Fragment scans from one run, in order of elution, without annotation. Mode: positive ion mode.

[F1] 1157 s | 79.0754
61.011 [35.0],
62.019 [8.5],
62.990 [3.8],
63.998 [100.0]

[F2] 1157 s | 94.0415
53.039 [1.2],
65.039 [2.4],
66.047 [19.0],
92.058 [1.7],
94.042 [100.0]

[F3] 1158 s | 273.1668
95.086 [1.0],
145.101 [1.1],
147.117 [1.0],
157.102 [1.6],
171.117 [1.3],
173.132 [1.1],
199.148 [1.2],
213.164 [2.2],
227.180 [5.9],
255.174 [47.1],
255.211 [1.9],
273.167 [100.0]

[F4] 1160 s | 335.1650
57.070 [3.7],
62.982 [10.0],
69.070 [4.0],
71.086 [4.3],
81.070 [7.4],
95.086 [8.9],
97.102 [3.7],
107.086 [5.2],
109.101 [9.3],
121.101 [6.3],
123.117 [7.3],
135.117 [4.8],
149.133 [4.5],
159.117 [3.9],
178.946 [3.9],
233.133 [3.9],
279.139 [4.4],
289.161 [3.7],
289.196 [5.3],
289.216 [5.2],
303.140 [4.6],
303.176 [6.8],
303.192 [6.4],
317.153 [6.0],
317.191 [7.7],
317.210 [9.2],
317.247 [6.7],
335.165 [100.0]

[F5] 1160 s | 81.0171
63.007 [22.5],
64.014 [5.4],
64.986 [2.4],
65.994 [60.9],
79.054 [1.6],
81.017 [100.0]

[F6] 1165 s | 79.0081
61.011 [34.2],
62.019 [8.5],
62.990 [3.6],
63.998 [100.0]

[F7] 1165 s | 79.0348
61.011 [34.0],
62.019 [8.4],
62.990 [3.5],
63.998 [100.0]

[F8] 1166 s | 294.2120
123.024 [11.4],
125.154 [6.4],
138.137 [6.8],
139.112 [6.8],
208.827 [6.3],
208.837 [14.5],
217.856 [6.0],
294.213 [100.0]

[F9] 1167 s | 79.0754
61.011 [34.1],
62.019 [8.3],
62.990 [3.5],
63.998 [100.0]

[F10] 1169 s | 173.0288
111.044 [2.7],
116.966 [4.9],
130.982 [9.0],
131.086 [4.7],
144.998 [10.5],
145.102 [4.2],
155.071 [3.4],
156.998 [5.8],
159.013 [100.0],
173.029 [24.8]

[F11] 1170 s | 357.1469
62.982 [0.7],
81.070 [0.7],
95.086 [1.1],
109.101 [1.0],
119.086 [0.8],
123.117 [1.0],
145.102 [0.8],
159.117 [0.8],
187.149 [0.8],
325.086 [0.7],
325.179 [1.2],
325.215 [0.8],
329.173 [1.0],
339.194 [2.3],
339.233 [1.7],
357.148 [100.0]

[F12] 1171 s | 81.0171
63.007 [22.4],
64.014 [5.6],
64.986 [2.2],
65.994 [61.7],
79.054 [1.7],
81.017 [100.0]

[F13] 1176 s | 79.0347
61.011 [34.6],
62.019 [8.4],
62.990 [3.7],
63.998 [100.0]

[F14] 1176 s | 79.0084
61.011 [34.2],
62.019 [8.2],
62.990 [3.7],
63.998 [100.0]

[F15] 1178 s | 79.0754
61.011 [34.7],
62.019 [8.3],
62.990 [3.4],
63.998 [100.0]

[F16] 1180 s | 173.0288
111.044 [3.1],
116.966 [4.8],
130.982 [9.5],
131.086 [4.1],
144.998 [10.6],
145.101 [2.9],
155.070 [3.7],
156.998 [6.7],
159.013 [100.0],
173.029 [26.8]

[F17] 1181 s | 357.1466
62.982 [0.6],
69.070 [0.5],
81.070 [0.6],
95.086 [1.3],
109.101 [0.9],
135.117 [0.5],
201.164 [0.6],
295.203 [0.5],
311.238 [0.6],
325.086 [0.6],
325.215 [0.9],
339.194 [0.8],
339.230 [0.9],
357.147 [100.0]

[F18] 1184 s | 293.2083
57.070 [4.6],
62.982 [6.3],
68.093 [4.3],
69.070 [6.1],
81.070 [10.1],
91.055 [5.2],
93.070 [4.5],
95.086 [12.1],
107.086 [6.9],
109.101 [11.6],
119.086 [5.8],
121.102 [4.8],
123.117 [5.9],
135.117 [6.7],
145.014 [5.3],
151.112 [8.1],
161.133 [4.4],
173.132 [4.7],
207.795 [16.4],
210.240 [4.9],
229.159 [4.9],
243.211 [5.9],
251.142 [5.4],
261.184 [5.2],
262.058 [5.3],
275.144 [7.9],
275.200 [9.2],
293.209 [100.0]

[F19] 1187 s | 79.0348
61.011 [34.0],
62.019 [8.4],
62.990 [3.5],
63.998 [100.0]

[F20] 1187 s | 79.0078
61.011 [34.9],
62.019 [8.6],
62.990 [3.6],
63.998 [100.0]

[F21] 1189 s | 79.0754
61.011 [34.2],
62.019 [8.0],
62.990 [3.5],
63.998 [100.0]

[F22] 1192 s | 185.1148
129.018 [25.3],
129.070 [7.0],
139.043 [8.1],
143.086 [16.8],
157.102 [20.4],
170.109 [13.5],
185.115 [100.0]

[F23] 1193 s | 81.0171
63.007 [22.0],
64.014 [5.2],
64.986 [2.3],
65.994 [62.9],
79.054 [1.7],
81.017 [100.0]

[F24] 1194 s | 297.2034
56.066 [1.2],
81.070 [1.7],
95.086 [3.9],
107.086 [1.4],
109.101 [3.3],
121.101 [1.4],
123.117 [2.2],
141.937 [1.5],
149.024 [1.4],
164.198 [1.6],
168.006 [1.3],
173.133 [1.6],
185.133 [1.7],
206.201 [1.3],
237.163 [1.5],
241.159 [1.7],
251.180 [3.0],
267.065 [1.2],
269.191 [1.9],
279.175 [2.1],
297.204 [100.0]

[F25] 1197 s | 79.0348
61.011 [34.3],
62.019 [8.1],
62.990 [3.5],
63.998 [100.0]

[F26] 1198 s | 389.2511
62.982 [3.4],
69.070 [0.7],
91.054 [0.6],
102.079 [0.6],
121.101 [0.6],
292.887 [0.7],
310.986 [0.6],
317.209 [2.0],
331.211 [0.8],
357.147 [26.0],
357.203 [1.1],
371.200 [1.3],
371.259 [0.8],
375.157 [0.8],
386.721 [0.7],
389.251 [100.0]

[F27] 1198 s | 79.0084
61.011 [34.1],
62.019 [8.2],
62.990 [3.5],
63.998 [100.0]

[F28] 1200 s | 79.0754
61.011 [34.1],
62.019 [8.3],
62.990 [3.6],
63.998 [100.0]

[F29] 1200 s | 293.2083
59.898 [3.1],
60.093 [2.5],
66.083 [3.2],
69.070 [3.3],
81.070 [4.5],
95.086 [6.6],
109.101 [6.4],
116.013 [3.6],
119.086 [3.4],
121.101 [4.7],
123.117 [3.6],
155.152 [3.1],
202.900 [2.7],
229.809 [3.3],
241.155 [3.2],
251.179 [3.1],
261.146 [3.3],
267.771 [2.7],
275.144 [4.7],
275.180 [3.0],
281.350 [3.3],
293.209 [100.0]

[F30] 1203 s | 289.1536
62.982 [4.4],
120.966 [100.0],
121.101 [2.1],
135.117 [2.3],
205.060 [9.9],
229.195 [2.4]

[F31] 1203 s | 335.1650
57.070 [9.0],
62.982 [10.0],
69.070 [5.8],
79.935 [4.1],
81.070 [8.4],
83.086 [6.0],
85.101 [6.4],
89.060 [14.7],
90.954 [4.5],
95.086 [13.9],
109.101 [10.2],
159.116 [5.3],
163.148 [5.8],
165.212 [5.5],
250.890 [5.0],
261.129 [6.8],
303.142 [10.6],
317.191 [8.1],
317.210 [6.0],
335.166 [100.0]

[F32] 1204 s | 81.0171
63.007 [21.6],
64.014 [5.6],
64.986 [2.1],
65.994 [61.0],
79.054 [1.3],
81.017 [100.0]

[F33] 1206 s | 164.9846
68.982 [2.4],
81.070 [2.0],
85.970 [2.0],
86.993 [3.6],
90.948 [2.0],
95.086 [3.9],
101.009 [16.4],
104.964 [6.9],
105.004 [14.0],
109.065 [2.1],
109.101 [5.2],
119.019 [100.0],
119.086 [4.5],
122.974 [3.4],
123.014 [2.2],
123.045 [2.4],
123.081 [3.9],
123.117 [3.1],
133.035 [44.9],
136.990 [2.4],
137.030 [35.2],
137.096 [2.9],
147.081 [4.1],
150.970 [2.1],
151.045 [13.7]

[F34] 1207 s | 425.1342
207.063 [4.9],
281.136 [24.2],
289.176 [2.4],
309.131 [6.5],
327.141 [4.3],
357.147 [100.0],
365.194 [72.2],
369.152 [3.9],
383.204 [2.2]

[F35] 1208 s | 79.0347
61.011 [34.5],
62.019 [8.1],
62.990 [3.5],
63.998 [100.0]

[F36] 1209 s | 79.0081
61.011 [34.0],
62.019 [8.1],
62.990 [3.7],
63.998 [100.0]

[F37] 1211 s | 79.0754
61.011 [34.9],
62.019 [8.3],
62.990 [3.9],
63.998 [100.0]

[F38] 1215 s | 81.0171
63.007 [21.2],
64.014 [4.7],
64.986 [2.3],
65.994 [60.5],
79.054 [1.4],
81.017 [100.0]

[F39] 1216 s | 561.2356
127.037 [0.6],
155.068 [1.0],
171.063 [0.8],
243.121 [0.7],
357.147 [5.1],
449.111 [1.4],
525.351 [18.5],
525.853 [2.3],
561.237 [100.0]

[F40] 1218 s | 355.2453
62.982 [1.2],
66.920 [0.7],
73.047 [1.3],
90.035 [0.6],
91.058 [1.2],
95.086 [0.6],
115.020 [0.6],
138.978 [0.6],
285.010 [1.5],
297.240 [1.1],
323.200 [1.0],
337.214 [0.8],
338.000 [0.6],
355.246 [100.0]

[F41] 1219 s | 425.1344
89.060 [4.0],
207.064 [2.8],
281.136 [12.8],
302.116 [5.5],
309.130 [2.9],
357.147 [100.0],
365.194 [39.1]

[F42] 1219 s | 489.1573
59.982 [4.7],
62.982 [5.4],
78.029 [5.2],
89.060 [8.0],
90.977 [7.6],
129.143 [6.0],
144.839 [5.7],
270.850 [6.6],
298.040 [6.2],
353.114 [5.8],
398.111 [5.8],
453.031 [6.9],
457.292 [8.8],
489.158 [100.0]

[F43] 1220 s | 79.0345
61.011 [34.7],
62.019 [8.8],
62.990 [3.7],
63.998 [100.0]

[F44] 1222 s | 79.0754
61.011 [33.6],
62.019 [8.8],
62.990 [3.7],
63.998 [100.0]

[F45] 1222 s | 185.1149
62.960 [5.1],
129.018 [8.9],
135.999 [4.9],
143.086 [9.2],
157.102 [9.5],
164.982 [4.9],
185.115 [100.0]

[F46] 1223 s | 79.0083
61.011 [33.8],
62.019 [8.6],
62.990 [3.9],
63.998 [100.0]

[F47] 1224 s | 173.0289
111.044 [2.2],
116.966 [5.5],
130.982 [8.8],
131.086 [3.8],
144.998 [10.2],
155.071 [3.2],
156.998 [5.9],
159.013 [100.0],
173.029 [24.4]

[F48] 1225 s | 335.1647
62.982 [6.0],
85.071 [4.7],
95.086 [9.8],
123.933 [4.7],
208.944 [12.5],
279.919 [5.5],
303.141 [6.5],
303.193 [9.2],
335.165 [100.0]

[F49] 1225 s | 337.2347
62.982 [6.7],
69.070 [4.3],
86.070 [4.7],
95.085 [4.1],
97.101 [5.1],
119.085 [4.7],
123.117 [4.8],
190.146 [4.7],
243.181 [3.8],
275.705 [3.6],
294.790 [4.2],
337.235 [100.0]

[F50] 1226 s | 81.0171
63.007 [21.8],
64.014 [5.3],
64.986 [2.0],
65.994 [63.2],
79.054 [1.4],
81.017 [100.0]

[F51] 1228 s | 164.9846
68.982 [2.8],
86.993 [6.6],
91.024 [2.6],
95.050 [2.0],
101.009 [13.9],
103.039 [2.8],
104.963 [5.8],
105.004 [11.1],
119.019 [100.0],
119.086 [2.7],
123.014 [2.6],
133.035 [33.5],
137.030 [27.7],
147.117 [2.8],
150.969 [2.0],
151.045 [10.1]

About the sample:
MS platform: Q Exactive HF
Sample: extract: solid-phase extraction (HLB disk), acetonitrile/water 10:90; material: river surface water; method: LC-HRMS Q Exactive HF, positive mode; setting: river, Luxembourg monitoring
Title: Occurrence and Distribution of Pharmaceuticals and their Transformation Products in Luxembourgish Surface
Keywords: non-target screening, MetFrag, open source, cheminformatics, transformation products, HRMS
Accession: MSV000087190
